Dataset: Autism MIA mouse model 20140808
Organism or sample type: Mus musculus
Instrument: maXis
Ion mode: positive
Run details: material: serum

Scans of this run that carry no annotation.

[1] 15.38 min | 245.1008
156.961;2008 167.002;1807 186.157;2129 194.945;2008 203.911;1847
207.143;2169 223.093;1847 230.938;1807 231.929;1927 239.928;2369
243.014;2208 243.126;3052 243.191;2208 245.100;10000

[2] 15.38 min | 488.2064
201.021;1055 402.172;1037 424.229;1130 430.845;1019 441.985;1019
442.478;1093 444.119;1055 455.187;1037 464.865;1222 468.223;1185
470.873;1019 474.197;1000 486.082;1000 488.205;10000

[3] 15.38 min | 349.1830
147.002;1691 195.081;1875 221.120;1729 234.955;1838 257.154;1912
276.936;1802 281.008;1691 292.925;1912 293.071;1912 312.873;1765
319.922;1875 345.410;1729 347.382;1912 349.185;10000

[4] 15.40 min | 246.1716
129.084;1699 145.107;1732 156.019;2026 161.041;1732 187.096;2974
195.914;1896 207.949;1765 212.922;1732 214.081;1732 216.058;2124
221.147;1993 221.993;2288 239.934;1732 246.173;10000

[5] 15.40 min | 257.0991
112.052;2954 122.061;3005 198.927;3213 200.023;3108 200.924;3057
207.095;3315 208.095;3108 216.040;3420 216.939;4612 218.933;2954
234.966;3420 237.958;3005 249.942;3420 257.102;10000

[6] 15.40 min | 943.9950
122.061;2605 497.753;1620 528.276;2888 713.409;3311 759.744;2324
801.784;3381 826.286;2042 842.760;2183 845.192;4014 860.505;2957
865.388;2253 878.299;2465 909.768;2042 943.993;10000

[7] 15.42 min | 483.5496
135.006;7369 157.063;7237 267.121;8024 287.125;6973 363.184;7892
369.907;7105 371.200;8553 385.811;7105 396.916;8288 398.474;10000
404.174;7369 432.510;7628 439.510;7237 478.233;7502

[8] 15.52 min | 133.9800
57.037;4019 63.998;1960 88.906;588 98.006;5098 106.963;5195
114.008;3430 115.963;5000 116.933;4902 121.993;2255 124.976;8530
126.966;1372 133.978;10000

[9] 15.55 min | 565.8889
128.001;8637 155.086;7729 218.105;7575 234.114;7883 284.080;8484
422.375;8945 423.479;10000 441.241;8029 462.124;8337 477.176;7575
523.687;7425 562.224;9399 562.563;8637 565.892;8337

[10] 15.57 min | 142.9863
95.011;6943 97.964;8123 99.024;6354 103.956;5768 104.022;6590
117.035;8123 121.969;6237 122.032;10000 124.978;7533 131.039;7766
133.977;5415 134.941;5531 140.011;5531 140.037;6827

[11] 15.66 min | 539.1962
283.152;5215 422.159;5532 442.842;5747 461.684;5640 464.878;6064
471.248;5532 471.896;5425 494.262;9150 498.511;5640 528.838;5957
529.199;5532 530.549;5425 537.208;7236 539.190;10000

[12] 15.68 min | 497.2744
171.110;6537 258.112;6281 375.211;9359 380.704;6156 396.840;6026
399.845;6796 425.807;5770 428.973;6922 444.715;5770 446.201;6156
447.394;6026 473.937;7307 493.255;8848 494.250;10000

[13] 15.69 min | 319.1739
152.033;3037 194.025;2913 219.023;3354 232.887;2849 237.933;3481
255.175;3164 259.039;2913 261.718;3545 277.910;3545 291.895;2913
292.010;2974 295.893;3481 317.209;5635 319.173;10000

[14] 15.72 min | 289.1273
153.020;1449 181.050;1932 190.073;1364 193.997;1620 199.061;2017
200.070;1704 225.046;2529 235.086;1421 243.049;2529 244.113;1648
250.903;1620 268.895;1364 287.113;1875 289.128;10000

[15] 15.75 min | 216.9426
122.026;5303 139.003;6694 141.004;4783 155.922;5566 161.020;10000
164.928;5566 165.032;5479 170.025;4783 174.987;4783 175.953;4871
179.034;5825 185.087;4871 188.888;4783 194.945;5391

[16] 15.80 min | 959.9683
269.153;2837 379.238;2979 649.480;3689 755.861;2979 805.875;2695
843.659;2057 869.211;3618 873.066;1986 876.536;2057 909.430;2198
911.140;2554 927.739;2411 940.026;3333 959.978;10000

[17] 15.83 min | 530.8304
107.054;3401 144.066;4534 286.104;6865 287.926;4534 319.111;3601
320.167;3601 341.757;4534 385.135;3601 397.228;4333 477.788;3867
512.022;3601 528.220;5732 528.299;3733 530.825;10000

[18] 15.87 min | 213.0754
88.951;2595 97.957;3208 106.964;5425 106.979;3301 115.971;5708
124.976;5757 130.931;2830 133.979;10000 134.941;3726 142.983;7832
161.962;3301 163.961;2642 200.948;2830 213.078;4954

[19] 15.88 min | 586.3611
325.688;9383 342.205;9691 342.735;8616 343.201;8465 352.224;9083
490.246;8465 496.226;10000 508.845;8924 529.280;9383 538.870;8465
544.846;9541 552.307;8924 556.333;8465 584.317;8774

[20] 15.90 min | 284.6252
144.955;5547 158.029;5547 198.028;6436 210.018;5547 211.895;5444
218.070;5645 224.944;6138 227.052;5840 228.028;7622 228.051;7427
228.081;6138 244.938;10000 257.951;6138 269.917;6831

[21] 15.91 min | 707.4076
204.135;4644 237.117;5806 245.024;4822 255.161;4553 326.690;5713
335.868;5269 406.247;4375 445.918;5000 494.814;4822 601.786;4285
635.333;4644 695.363;4553 703.873;4553 707.413;10000

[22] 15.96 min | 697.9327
87.952;7080 205.127;6182 251.825;7420 274.170;5507 398.263;5620
517.258;6069 533.612;7420 539.836;5620 578.446;6967 630.730;5956
660.885;6405 695.734;6967 696.345;6069 697.933;10000

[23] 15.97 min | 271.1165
115.006;2098 134.939;2098 171.003;2098 185.046;1830 196.949;2098
211.037;2322 220.981;2233 229.215;3215 242.919;2053 247.052;3169
248.949;1920 254.045;1920 260.058;2366 271.115;10000

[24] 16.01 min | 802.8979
379.242;5317 443.290;4775 460.877;4143 599.356;6128 638.852;3965
650.322;4233 671.351;4143 705.300;4956 754.310;3965 777.433;4233
793.930;4055 799.414;4866 799.841;4595 802.901;10000

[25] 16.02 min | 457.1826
163.096;5273 205.145;5713 211.030;5713 290.900;6924 360.841;5273
362.190;6372 367.237;6484 391.431;5825 415.874;5713 419.841;5933
454.788;10000 455.265;6045 455.301;6045 457.187;8130

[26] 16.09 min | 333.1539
114.068;1686 162.112;1873 189.008;1648 215.167;1760 252.921;1985
258.894;1910 264.887;1947 276.910;2097 289.891;2209 294.918;2472
299.919;1722 300.009;1910 307.205;1910 333.151;10000

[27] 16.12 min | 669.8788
272.159;6933 513.800;6819 516.951;6248 551.774;5911 601.265;6134
604.291;6134 611.635;7162 615.383;6134 629.098;6025 634.901;6476
643.059;7162 645.411;6476 661.867;6476 667.398;10000

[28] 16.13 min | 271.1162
153.005;3018 170.996;5562 174.991;3018 200.940;3018 208.956;2839
220.922;2722 225.043;3608 228.952;3433 228.993;3076 231.977;3076
234.953;2781 242.986;4023 253.101;2722 271.115;10000

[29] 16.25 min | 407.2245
141.089;2112 191.050;1914 285.795;1420 285.966;1519 301.053;1287
306.891;1947 328.901;1188 339.229;1320 346.212;1353 369.313;1650
397.855;1683 404.146;2145 404.258;1486 407.224;10000

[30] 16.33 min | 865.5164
435.263;5503 501.801;6333 508.801;5754 549.950;5585 551.355;5503
587.107;5836 686.432;5667 687.370;5754 767.264;6000 771.433;5667
836.248;5503 839.736;6087 863.258;8836 863.808;10000

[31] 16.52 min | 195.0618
91.057;1639 107.963;2131 125.965;1681 131.082;1803 134.942;1639
135.073;1763 138.962;3196 142.978;1681 143.004;1721 146.052;1844
154.972;2172 163.956;1763 174.975;1885 195.064;10000

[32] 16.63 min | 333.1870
90.125;1968 152.099;2021 187.100;2500 193.184;1277 214.911;1649
288.957;1809 294.920;1649 309.905;2446 311.184;1702 312.308;1277
316.129;1809 329.684;851 331.170;4521 333.191;10000

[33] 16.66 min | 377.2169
203.058;753 270.860;624 314.890;1097 319.917;968 341.006;753
351.872;645 352.947;946 359.877;538 367.949;602 374.184;753
374.885;968 377.216;10000

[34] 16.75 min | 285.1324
120.995;1731 123.011;1808 164.059;1885 167.068;1692 181.016;5308
199.028;1731 206.899;2500 213.989;1962 217.032;3655 231.096;1769
235.050;3923 244.933;2039 260.912;1962 285.133;10000

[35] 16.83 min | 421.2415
159.096;2959 203.926;1696 256.951;1523 284.959;1609 306.683;1379
327.123;1609 327.940;1407 332.192;1407 376.700;1379 381.939;1609
383.176;1494 401.884;1925 408.846;1379 421.243;10000

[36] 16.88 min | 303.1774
132.080;1562 157.016;1193 161.955;1307 198.964;1278 199.213;1221
201.973;1562 218.955;1392 220.990;1761 229.983;1591 235.892;1193
241.103;1534 260.975;1761 272.100;1307 303.175;10000

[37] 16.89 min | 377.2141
79.915;2084 176.814;1958 194.169;2500 243.765;2042 249.122;2042
262.897;2042 288.896;2084 313.267;2125 331.883;2208 350.976;2208
359.151;2084 368.176;2417 375.204;3708 377.211;10000

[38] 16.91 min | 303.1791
173.022;986 185.006;1080 203.018;1151 204.997;939 209.115;1197
213.921;1104 217.076;1244 247.887;1104 262.037;1010 263.872;986
266.972;1057 284.057;1292 301.159;1267 303.179;10000

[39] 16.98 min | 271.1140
140.926;3577 167.035;3503 177.979;4087 201.112;3430 212.924;4307
216.935;4817 230.031;3650 233.069;3723 234.942;3650 243.055;3577
247.083;4380 267.098;4014 269.058;3503 271.113;10000

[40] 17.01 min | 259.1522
121.067;5181 132.003;5361 143.985;4546 154.030;5908 185.006;8999
188.189;4182 199.025;4182 227.946;4272 230.951;4272 239.727;6182
243.052;5273 244.934;4363 257.141;5000 259.151;10000

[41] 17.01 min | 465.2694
172.045;6375 202.120;6523 224.164;10000 299.912;6088 320.879;8403
328.399;6523 333.354;7389 345.173;5653 381.953;5940 396.008;5796
396.455;5796 413.493;6810 428.852;7245 463.167;6088

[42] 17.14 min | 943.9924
481.298;1840 533.557;2759 684.812;1724 769.049;2700 770.373;2815
790.666;1781 805.208;2012 812.435;2644 851.554;1666 863.240;2241
930.059;1781 933.014;2356 936.930;1666 943.994;10000

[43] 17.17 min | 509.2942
157.098;911 202.117;1129 235.162;970 260.706;950 293.170;1089
331.162;931 390.311;1208 413.449;1089 421.807;1069 447.840;891
452.815;970 480.801;990 507.250;970 509.292;10000

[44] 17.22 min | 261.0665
105.028;7915 147.961;8335 154.964;8887 170.019;8472 181.047;8613
189.040;7637 192.032;10000 193.952;8193 196.982;8057 198.926;8887
217.075;7778 219.979;8057 224.011;9307 244.938;10000

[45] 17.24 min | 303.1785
174.019;998 187.025;1299 196.065;1508 197.041;1137 200.019;1461
206.885;1091 208.034;1392 217.076;1137 243.901;1276 244.094;1392
250.869;1183 288.912;1044 301.164;2089 303.178;10000

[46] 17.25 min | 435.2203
119.145;3726 201.098;3398 237.200;3792 250.123;3137 254.907;3333
377.212;6797 379.226;3333 386.697;3792 390.935;3398 396.892;2942
397.893;2942 406.098;3333 433.110;3792 435.217;10000

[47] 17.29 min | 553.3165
168.070;1295 179.108;1691 187.102;1493 309.978;1605 315.209;1240
339.233;1493 437.286;1267 451.893;1943 474.318;1295 492.380;1409
534.293;1465 535.958;1549 550.305;1295 553.320;10000

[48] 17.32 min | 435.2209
296.173;1677 297.087;1305 318.064;1460 333.136;1428 348.884;2081
350.867;1366 350.900;2050 377.204;2205 409.250;1366 410.671;1366
412.753;2050 414.965;1583 425.673;1770 435.223;10000

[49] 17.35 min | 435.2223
166.090;3845 213.074;5811 238.009;4956 256.907;4785 341.230;3845
363.906;5386 372.832;3760 377.207;4529 378.214;5898 382.909;3760
383.859;3760 387.843;4016 397.865;4016 435.219;10000

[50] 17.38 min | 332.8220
113.105;8115 132.079;7393 170.061;10000 213.153;7681 250.876;8550
276.905;8843 277.986;7969 284.079;8115 284.109;8550 289.115;7100
299.223;7681 311.938;8408 325.171;7393 330.196;8696

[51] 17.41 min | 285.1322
181.046;972 189.933;816 206.226;989 206.877;920 209.206;816
213.046;851 215.958;833 220.042;868 227.931;833 231.076;955
244.940;972 245.936;1337 260.918;868 285.131;10000

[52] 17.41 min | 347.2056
182.864;448 215.020;683 251.907;448 258.029;737 284.949;438
289.160;565 295.073;502 301.086;491 312.993;502 329.893;576
340.149;630 345.189;1025 345.259;448 347.206;10000

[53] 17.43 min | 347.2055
171.033;605 197.013;1927 215.028;1663 218.937;655 270.921;617
283.081;1033 284.080;605 290.904;806 294.920;806 301.090;1750
303.085;680 329.886;718 345.187;2959 347.204;10000

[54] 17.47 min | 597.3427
232.177;916 308.921;969 392.116;1204 405.069;1230 410.200;969
437.078;890 456.932;942 484.930;916 498.275;1414 539.859;1204
548.594;1388 566.202;942 577.534;969 597.341;10000

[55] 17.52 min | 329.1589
167.027;3191 239.238;3333 260.907;3262 279.922;2979 281.905;4185
287.983;3120 290.910;3049 293.926;3760 294.921;3689 310.377;3191
311.088;3049 318.869;3545 323.910;4043 329.156;10000

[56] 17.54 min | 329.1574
143.042;2524 220.910;1636 230.091;1589 232.883;1542 234.041;1589
241.025;2009 243.045;1589 256.918;1729 261.917;2336 274.730;1729
285.277;1776 287.134;1682 307.093;1636 329.156;10000

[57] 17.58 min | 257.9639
67.056;3445 130.072;3311 133.085;3311 168.000;3379 186.914;3242
194.912;3647 210.922;3311 210.973;3108 214.925;3108 216.938;3108
218.922;3040 234.950;10000 237.087;4055 252.956;5137

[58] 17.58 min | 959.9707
306.180;6479 307.135;4773 316.142;4204 348.149;4093 373.344;5115
420.240;7272 430.748;4319 727.443;4888 830.994;10000 921.799;6479
945.214;6137 947.881;4204 956.471;3751 957.578;4434

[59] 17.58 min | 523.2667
237.096;3489 319.118;3154 333.191;3020 353.864;3154 442.494;3892
455.794;3489 465.265;4832 498.488;3623 498.523;4563 507.504;4497
507.563;3354 508.446;3826 509.990;3154 523.271;10000

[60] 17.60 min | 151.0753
93.073;4526 110.974;5840 116.933;3430 120.035;3940 134.944;10000
136.944;3357 143.013;3284

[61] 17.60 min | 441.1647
225.034;2168 229.124;2080 265.029;1991 281.178;2301 293.003;2389
318.849;2168 329.897;2345 359.901;2301 368.889;2389 380.001;2257
431.178;2389 439.169;10000 439.273;2522 441.164;6460

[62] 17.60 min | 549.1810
159.093;3013 202.055;2832 243.064;2832 253.114;3313 383.969;3555
416.816;2832 451.863;2952 477.230;4578 479.275;3193 501.249;2832
515.225;3252 517.259;3193 540.299;3193 549.180;10000

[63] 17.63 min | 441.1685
144.028;1326 229.061;1229 247.809;1229 260.912;1326 314.758;1229
319.187;1229 330.197;1301 338.933;1591 373.357;1398 415.352;1301
418.853;1229 438.448;1301 439.175;10000 441.171;5083

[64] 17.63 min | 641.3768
140.969;3608 201.127;2856 306.171;3459 345.215;2781 372.823;3835
436.439;2856 497.181;4285 542.206;2856 547.753;4211 584.759;3232
585.341;3083 603.760;2856 621.567;2932 641.375;10000

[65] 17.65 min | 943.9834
211.114;2467 623.714;2333 630.366;2333 648.361;2267 663.737;3401
784.367;2267 802.773;2734 830.743;3066 840.261;2467 847.829;3066
854.645;2467 875.383;2534 888.528;3467 943.991;10000

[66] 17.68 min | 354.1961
204.917;2817 212.920;2817 221.090;3381 230.921;2534 244.887;2534
248.946;3027 249.907;2817 257.075;2817 259.939;2676 292.915;2888
319.890;2747 322.877;2888 326.916;2747 354.197;10000

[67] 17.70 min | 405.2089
203.076;1769 215.890;1700 231.139;2142 238.924;1837 282.002;1735
310.149;1632 314.133;1938 333.188;3572 334.190;3130 334.236;1769
357.821;1700 373.951;1938 400.468;1803 405.211;10000

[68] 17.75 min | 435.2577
225.911;839 246.867;635 283.905;610 314.847;661 332.860;623
362.871;610 367.382;623 381.444;826 405.942;673 408.844;762
432.857;788 433.236;2859 433.377;648 435.254;10000

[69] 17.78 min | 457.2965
134.959;4824 145.087;4736 177.108;4648 221.070;5088 355.029;10000
359.875;4912 360.856;4561 369.363;4036 372.408;4299 377.363;3948
381.391;5264 383.023;4648 451.724;4124 455.141;3948

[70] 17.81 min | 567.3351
171.100;4453 395.186;3357 421.179;3723 442.023;3577 466.066;3723
499.813;2847 502.961;3140 510.287;2773 513.738;2700 520.820;3577
521.774;2554 522.019;2700 538.415;4453 567.335;10000

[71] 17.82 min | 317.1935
162.064;1088 185.907;1109 190.918;1109 193.050;1212 203.048;883
213.138;1088 224.929;965 243.049;1171 271.082;1252 274.974;1171
290.872;1006 314.884;883 315.138;903 317.192;10000

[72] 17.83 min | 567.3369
183.017;1738 207.026;1372 224.119;1281 225.040;1494 380.990;1555
392.923;1890 423.970;1647 437.177;1403 466.812;1403 522.854;1311
527.822;1555 539.189;1738 552.017;1372 567.329;10000

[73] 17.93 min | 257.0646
120.973;4473 167.032;6587 193.037;4553 194.907;6016 195.062;4878
195.912;4473 199.087;4473 201.106;4390 234.944;10000 236.992;4878
239.053;5854 239.061;8945 255.124;4634 257.062;7642

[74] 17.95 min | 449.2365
209.083;1838 225.046;1948 273.983;1802 337.116;2021 340.010;2096
391.229;5039 392.248;2021 392.857;2021 413.004;2169 416.073;1912
421.342;2354 428.717;1912 431.914;1985 449.239;10000

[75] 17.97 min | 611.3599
143.082;1438 157.106;1639 246.109;1572 345.207;1740 420.151;1572
423.774;1639 500.221;1505 513.197;1973 515.028;1505 531.314;2074
535.199;1873 556.935;1572 567.780;1805 611.364;10000

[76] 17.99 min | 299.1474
102.894;790 175.026;1137 185.910;901 195.030;1886 202.174;721
213.038;1637 214.917;887 224.090;832 231.054;3550 235.035;901
246.087;721 249.068;1124 263.061;832 299.148;10000

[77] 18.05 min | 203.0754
125.060;6025 130.020;6987 148.007;7593 150.102;6025 152.966;6025
157.018;7227 177.054;7710 179.019;6865 182.982;5903 184.132;9038
184.966;9639 185.048;6626 201.002;6626 201.109;10000

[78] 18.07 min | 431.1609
110.072;2416 199.026;6279 208.051;2463 217.037;2463 218.037;2512
257.068;3140 275.082;3962 309.225;2271 313.077;2416 359.146;2656
387.140;2319 391.860;2849 398.902;2849 431.155;10000

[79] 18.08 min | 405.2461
62.926;965 157.966;1017 164.067;947 174.991;859 213.150;965
231.056;842 247.021;1597 248.031;859 311.081;1070 322.105;1017
347.215;930 394.004;859 403.174;895 405.243;10000

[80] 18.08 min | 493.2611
167.027;1531 217.078;1148 307.096;1250 322.127;2245 361.233;1174
389.839;1224 420.036;1454 421.243;1301 422.252;1531 429.457;1428
435.253;1990 450.865;1403 471.183;1224 493.265;10000

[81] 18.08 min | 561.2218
147.058;1318 195.042;1531 213.042;4902 231.053;5562 249.066;3042
250.061;930 293.142;1047 317.309;1105 385.123;930 387.132;10000
388.134;1550 389.130;1260 405.133;1202 418.042;1008

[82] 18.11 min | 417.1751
151.078;6108 183.046;5576 199.030;10000 217.036;7788 217.070;7256
237.043;5488 241.105;10000 275.163;5576 297.125;6108 341.119;7876
375.079;5928 399.157;7256 400.166;5132 411.063;5132

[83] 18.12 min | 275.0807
137.059;3591 155.070;10000 172.970;3010 195.033;3640 198.932;5581
199.029;3933 203.081;3301 216.940;4709 217.938;4224 231.056;4417
234.949;3933 244.064;2913 257.968;4175 273.170;7134

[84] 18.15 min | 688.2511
145.066;4473 168.061;3740 168.103;4229 177.063;3660 179.042;3660
231.043;4146 414.966;3496 434.301;3740 470.933;4390 519.088;3416
595.855;3984 630.896;4390 653.830;3740 688.256;10000

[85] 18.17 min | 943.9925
241.099;6222 283.115;7775 458.991;5331 486.090;8218 722.281;10000
766.844;6222 810.423;5774 815.111;5107 824.294;7999 839.083;5555
876.917;5998 910.639;5555 925.212;5998 941.005;5331

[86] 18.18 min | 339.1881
161.111;1958 241.108;2085 243.873;2170 261.971;2085 279.217;2554
281.023;5020 285.152;2297 295.082;2213 296.913;2766 299.035;2297
309.120;2297 329.917;2893 337.243;2000 339.185;10000

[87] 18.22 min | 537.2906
127.051;1844 170.068;1737 183.098;1844 239.174;1986 321.878;1844
364.932;1844 428.848;1880 437.506;2163 464.877;2766 465.262;2305
466.257;1915 479.277;2944 534.228;1737 537.288;10000

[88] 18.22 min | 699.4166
180.102;3840 374.983;4399 411.490;3601 480.932;3279 505.304;3521
514.806;4241 525.199;3279 544.953;3359 579.471;4160 584.085;3601
593.741;3201 626.254;3359 654.797;3359 699.413;10000

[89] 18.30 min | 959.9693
158.081;4248 183.144;4070 184.090;4160 329.117;2744 367.100;3540
520.216;3098 688.282;2920 725.884;4690 850.708;3098 878.680;3008
906.643;2389 926.176;4690 957.967;2212 959.972;10000

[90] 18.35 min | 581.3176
127.038;5376 251.071;3679 275.096;3867 285.875;3679 332.183;4058
467.332;4622 497.827;4529 502.425;5942 507.779;3867 509.291;7734
523.306;8115 523.405;4150 571.263;3774 581.313;10000

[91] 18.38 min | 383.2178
145.087;2070 147.103;3613 214.907;2158 263.074;2423 276.110;2070
289.095;1982 295.196;2335 299.901;2512 300.905;1982 319.094;2467
322.909;2158 332.858;1982 372.400;2467 383.218;10000
